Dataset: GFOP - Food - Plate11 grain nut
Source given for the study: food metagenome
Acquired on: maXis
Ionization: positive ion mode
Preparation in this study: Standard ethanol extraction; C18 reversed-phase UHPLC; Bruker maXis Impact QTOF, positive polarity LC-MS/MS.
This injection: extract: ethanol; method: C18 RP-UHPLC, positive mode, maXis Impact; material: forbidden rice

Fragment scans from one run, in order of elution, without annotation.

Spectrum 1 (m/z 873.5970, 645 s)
m/z (Th)	Intensity
117.0909	21
186.1248	20
389.2473	17
447.2956	20
505.3422	32
563.3863	22
621.4222	24
622.4136	15
737.4958	18
873.6011	1000

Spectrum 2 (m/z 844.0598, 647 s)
m/z (Th)	Intensity
87.0446	14
99.0817	12
184.0730	424
185.0681	13
359.2080	13
417.2477	33
475.2888	16
533.3323	26
591.3644	32
649.4097	19
707.4504	35
765.5037	30
820.5554	14
821.0608	29
821.5463	16
823.5319	16
841.0723	12
841.5813	19
844.0556	1000

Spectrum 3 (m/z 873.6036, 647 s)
m/z (Th)	Intensity
99.0794	18
117.0908	43
186.1260	19
233.1759	21
273.1864	15
389.2531	24
447.2968	27
505.3424	24
563.3817	19
575.5002	18
679.4557	15
687.6340	17
737.5012	18
873.6023	1000

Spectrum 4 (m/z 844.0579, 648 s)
m/z (Th)	Intensity
184.0727	273
185.0732	20
200.1222	17
229.1392	14
341.1978	14
359.2057	20
417.2439	32
475.2877	24
533.3248	34
591.3731	15
649.4155	27
707.4536	18
765.4921	20
820.5517	30
821.0524	22
823.5425	13
841.5792	12
844.0558	1000

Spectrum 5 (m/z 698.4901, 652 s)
m/z (Th)	Intensity
95.0867	59
109.0989	33
120.9634	63
173.1552	40
265.2523	48
339.2923	50
417.3789	48
575.5085	107
577.5169	37
597.4897	90
598.4824	67
599.5059	239
600.5021	93
601.5214	346
602.5215	124
603.5350	139
604.5342	33
695.4283	34
698.4879	1000

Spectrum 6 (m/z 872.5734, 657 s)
m/z (Th)	Intensity
87.0444	21
197.1152	12
200.1208	21
310.3103	12
417.2427	33
475.2917	27
533.3290	27
591.3702	14
592.3691	13
649.4089	41
707.4576	23
708.4576	17
765.5012	17
766.4969	15
823.5448	13
870.0945	15
870.5955	13
872.5765	1000

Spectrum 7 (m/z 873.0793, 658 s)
m/z (Th)	Intensity
87.0442	18
157.1212	16
200.1210	25
203.1269	16
287.1862	13
417.2443	15
475.2888	20
533.3285	31
534.3390	18
592.3842	13
649.4216	35
707.4532	15
765.4983	45
823.5472	29
850.0716	16
873.0772	1000

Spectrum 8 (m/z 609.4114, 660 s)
m/z (Th)	Intensity
310.3121	49
607.5256	65
609.4114	1000

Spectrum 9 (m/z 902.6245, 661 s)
m/z (Th)	Intensity
175.1312	25
186.1224	35
389.2583	22
447.2919	26
505.3409	20
563.3773	28
679.4606	30
902.6227	1000

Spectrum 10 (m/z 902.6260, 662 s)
m/z (Th)	Intensity
117.0901	22
175.1337	27
186.1242	20
215.1415	23
448.2911	22
563.3790	21
679.4539	39
737.4991	21
795.5446	23
853.5964	22
902.6225	1000

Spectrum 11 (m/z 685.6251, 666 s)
m/z (Th)	Intensity
105.0708	148
131.0839	52
355.3019	66
384.3268	608
385.3284	242
386.3408	1000
387.3457	397
401.3539	214
402.3583	53
403.3672	273
404.3716	101
405.3719	36
457.1920	39
513.2551	218
514.2589	76
569.3193	166
570.3255	73
571.3312	34
625.3792	121
626.3943	74
647.3517	33
667.6172	178
668.6195	134

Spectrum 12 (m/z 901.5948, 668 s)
m/z (Th)	Intensity
87.0464	30
99.0794	14
117.0915	13
157.1244	12
175.1332	15
200.1178	16
203.1251	14
229.1421	13
417.2429	15
475.2899	17
533.3345	28
591.3716	35
649.4223	28
707.4559	31
765.4982	22
823.5418	12
899.1221	39
901.5967	1000
